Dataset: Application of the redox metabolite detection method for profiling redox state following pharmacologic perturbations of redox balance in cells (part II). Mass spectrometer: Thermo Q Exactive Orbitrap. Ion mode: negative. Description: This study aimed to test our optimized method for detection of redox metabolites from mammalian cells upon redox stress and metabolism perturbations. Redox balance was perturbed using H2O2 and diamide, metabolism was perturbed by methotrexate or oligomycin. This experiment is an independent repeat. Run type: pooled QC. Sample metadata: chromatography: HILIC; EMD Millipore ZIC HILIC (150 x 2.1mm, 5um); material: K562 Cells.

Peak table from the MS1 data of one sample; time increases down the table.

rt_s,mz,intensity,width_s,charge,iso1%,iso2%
6,81.046,6.6e5,7,-,-,-
12,128.035,3.8e5,6,-,-,-
17,115.076,3.8e5,8,-,-,-
21,91.022,9.8e5,42,-,-,-
21,81.046,7.5e5,14,-,-,-
27,128.035,4.2e5,14,-,-,-
27,135.971,2.9e5,6,-,-,-
29,121.030,3.1e5,17,-,-,-
30,115.076,4.0e5,24,-,-,-
32,122.968,4.1e5,35,-,-,-
33,81.046,6.8e5,9,-,-,-
33,100.986,4.6e5,45,-,-,-
35,96.970,1.6e5,74,-,-,-
36,128.035,4.5e5,8,1,6,-
57,115.076,3.6e5,8,-,-,-
57,135.971,3.3e5,38,-,-,-
61,117.929,7.4e5,13,1,6,-
63,138.911,2.9e5,39,-,-,-
63,114.934,2.9e5,39,-,-,-
63,146.966,2.7e5,53,-,-,-
63,178.903,2.5e5,39,-,-,-
63,156.921,1.2e5,29,-,-,-
63,256.846,1.1e5,6,-,-,-
63,216.854,1.0e5,15,-,-,-
63,86.000,8.8e4,51,-,-,-
63,133.945,8.6e4,22,-,-,-
63,201.906,8.4e4,11,-,-,-
63,99.926,7.6e4,45,-,-,-
63,161.914,6.3e4,13,-,-,-
64,244.875,2.0e5,37,-,-,-
64,316.890,9.3e4,37,-,-,-
65,194.906,7.9e5,41,-,-,-
65,118.005,2.2e5,95,-,-,-
65,118.927,1.6e5,39,-,-,-
65,195.906,1.3e5,39,-,-,-
65,284.867,1.1e5,38,-,-,-
68,143.108,6.7e5,36,-,-,-
68,136.892,1.4e5,24,-,-,-
68,260.849,7.6e4,38,-,-,-
70,81.046,6.6e5,9,-,-,-
70,290.945,9.2e4,31,-,-,-
72,100.986,3.9e5,13,-,-,-
79,128.035,4.4e5,28,1,7,-
85,117.929,4.0e5,15,-,-,-
85,100.986,4.0e5,11,-,-,-
89,91.022,9.8e5,40,-,-,-
89,135.971,3.0e5,24,-,-,-
92,121.030,3.3e5,70,-,-,-
96,134.895,5.9e5,9,-,-,-
96,465.305,2.9e5,8,1,35,15
96,909.554,2.5e5,9,-,-,-
96,80.965,2.1e5,83,-,-,-
96,143.916,1.0e5,54,-,-,-
96,426.969,8.9e4,12,-,-,-
97,463.265,1.2e5,8,-,-,-
97,449.250,1.1e5,6,2,49,-
98,885.554,9.1e5,9,1,42,-
98,861.556,8.4e5,13,1,51,-
98,883.540,7.5e5,9,1,54,-
98,746.515,7.0e5,11,-,-,-
98,835.536,6.8e5,13,1,72,-
98,834.531,6.0e5,9,-,-,-
98,764.528,5.5e5,9,-,-,-
98,852.517,5.1e5,11,-,-,-
98,760.519,4.9e5,11,-,-,-
98,887.570,3.8e5,11,1,56,-
98,762.514,3.8e5,11,-,-,-
98,745.507,3.7e5,9,-,-,-
98,287.143,3.4e5,9,-,-,-
98,786.534,3.4e5,11,1,40,-
98,720.501,3.1e5,11,-,-,-
98,911.570,2.8e5,9,-,-,-
98,859.541,1.3e5,9,-,-,-
98,808.515,1.3e5,9,-,-,-
98,393.769,1.1e5,6,-,-,-
98,379.753,1.0e5,11,-,-,-
98,286.135,9.8e4,6,-,-,-
98,686.481,7.7e4,9,-,-,-
98,462.257,6.3e4,5,-,-,-
99,489.278,1.3e5,5,-,-,-
99,473.283,8.7e4,6,-,-,-
100,243.124,9.6e5,6,1,11,-
100,868.577,9.1e5,13,1,48,-
100,722.517,7.6e5,13,1,36,-
100,113.061,7.1e5,11,-,-,-
100,545.385,6.0e5,9,1,34,-
100,641.445,4.9e5,6,1,40,-
100,337.206,4.7e5,9,-,-,-
100,559.365,4.7e5,10,1,38,-
100,534.489,4.6e5,10,-,-,-
100,714.512,4.5e5,19,-,-,-
100,274.124,3.8e5,7,-,-,-
100,894.591,3.8e5,21,-,-,-
100,892.576,3.6e5,9,-,-,-
100,365.343,3.6e5,10,1,34,-
100,788.551,3.5e5,11,-,-,-
100,325.166,3.3e5,9,-,-,-
100,87.839,3.2e5,11,-,-,-
100,280.135,3.1e5,6,-,-,-
100,89.280,3.0e5,9,-,-,-
100,87.837,2.8e5,11,-,-,-
100,313.079,2.7e5,9,-,-,-
100,840.545,2.6e5,11,-,-,-
100,388.253,2.5e5,10,-,-,-
100,655.424,2.5e5,8,1,42,-
100,673.437,2.3e5,9,1,37,-
100,465.289,2.0e5,7,-,-,-
100,272.119,1.9e5,8,-,-,-
100,339.327,1.9e5,9,-,-,-
100,896.604,1.8e5,9,-,-,-
100,852.582,1.7e5,9,-,-,-
100,167.071,1.5e5,6,-,-,-
100,367.359,1.5e5,12,1,31,-
100,659.455,1.4e5,9,-,-,-
100,675.452,1.4e5,7,1,57,-
100,698.517,1.3e5,10,-,-,-
100,463.344,1.3e5,9,-,-,-
100,307.156,1.3e5,5,-,-,-
100,660.459,1.3e5,6,-,-,-
100,240.059,1.1e5,6,-,-,-
100,221.155,1.1e5,4,-,-,-
100,684.266,9.3e4,6,-,-,-
100,365.237,9.0e4,6,-,-,-
100,698.489,8.7e4,11,-,-,-
100,697.485,8.0e4,18,-,-,-
100,392.761,7.8e4,6,-,-,-
100,313.165,7.6e4,6,-,-,-
100,298.047,7.4e4,6,-,-,-
100,381.204,6.6e4,5,-,-,-
100,281.176,6.4e4,6,-,-,-
100,429.374,6.3e4,9,-,-,-
100,585.418,6.2e4,6,-,-,-
100,635.420,6.2e4,6,-,-,-
100,646.457,6.2e4,9,-,-,-
100,349.206,6.0e4,6,-,-,-
101,397.227,5.0e5,12,-,-,-
101,425.259,2.5e5,7,-,-,-
101,441.253,2.4e5,9,1,45,-
101,485.280,1.9e5,8,-,-,-
101,311.296,1.3e5,5,-,-,-
101,689.431,9.9e4,8,-,-,-
102,701.431,1.1e6,11,1,53,-
102,353.201,1.1e6,10,1,19,-
102,293.177,9.4e5,21,-,-,-
102,767.532,7.8e5,17,-,-,-
102,844.577,7.6e5,19,1,54,-
102,842.562,7.6e5,17,-,-,-
102,536.505,7.2e5,9,1,46,-
102,866.561,5.9e5,13,-,-,-
102,336.327,5.4e5,11,1,25,-
102,129.056,5.0e5,11,-,-,-
102,804.581,4.3e5,23,1,59,-
102,673.485,4.1e5,21,1,47,18
102,699.500,3.8e5,24,-,-,-
102,738.495,3.8e5,8,-,-,-
102,259.111,3.7e5,10,2,36,-
102,326.188,2.9e5,16,1,21,-
102,327.233,2.8e5,13,-,-,-
102,309.280,2.8e5,14,-,-,-
102,587.396,2.7e5,9,1,50,-
102,816.544,2.1e5,9,-,-,-
102,671.468,1.9e5,18,-,-,-
102,88.063,1.7e5,11,-,-,-
102,672.471,1.5e5,14,-,-,-
102,337.312,1.5e5,9,-,-,-
102,603.354,1.5e5,5,-,-,-
102,508.474,1.4e5,9,-,-,-
102,529.305,1.0e5,6,-,-,-
102,619.387,1.0e5,4,-,-,-
102,559.329,1.0e5,6,-,-,-
102,321.175,8.5e4,6,-,-,-
102,633.368,8.0e4,6,-,-,-
102,383.354,7.6e4,6,-,-,-
102,249.150,6.8e4,6,-,-,-
102,410.001,6.7e4,6,-,-,-
102,389.159,6.7e4,4,-,-,-
102,338.315,6.7e4,4,-,-,-
104,698.562,1.5e5,8,1,58,-
105,742.543,8.9e5,30,1,51,-
105,269.249,6.0e5,13,-,-,-
105,778.565,5.7e5,19,-,-,-
105,297.153,5.5e5,9,1,12,-
105,806.559,4.9e5,21,-,-,-
105,87.725,4.5e5,13,-,-,-
105,299.259,4.2e5,14,-,-,-
105,297.244,3.7e5,12,1,24,-
105,91.177,3.4e5,19,-,-,-
105,381.232,3.1e5,9,-,-,-
105,644.601,2.7e5,12,1,25,-
105,91.176,2.3e5,13,-,-,-
105,574.348,2.2e5,9,-,-,-
105,895.595,2.1e5,11,-,-,-
105,535.493,2.0e5,9,-,-,-
105,509.288,2.0e5,9,-,-,-
105,91.289,1.8e5,23,-,-,-
105,307.265,1.4e5,6,-,-,-
105,303.233,1.4e5,5,-,-,-
105,419.258,1.3e5,4,-,-,-
105,438.992,1.2e5,6,-,-,-
105,297.280,9.4e4,6,-,-,-
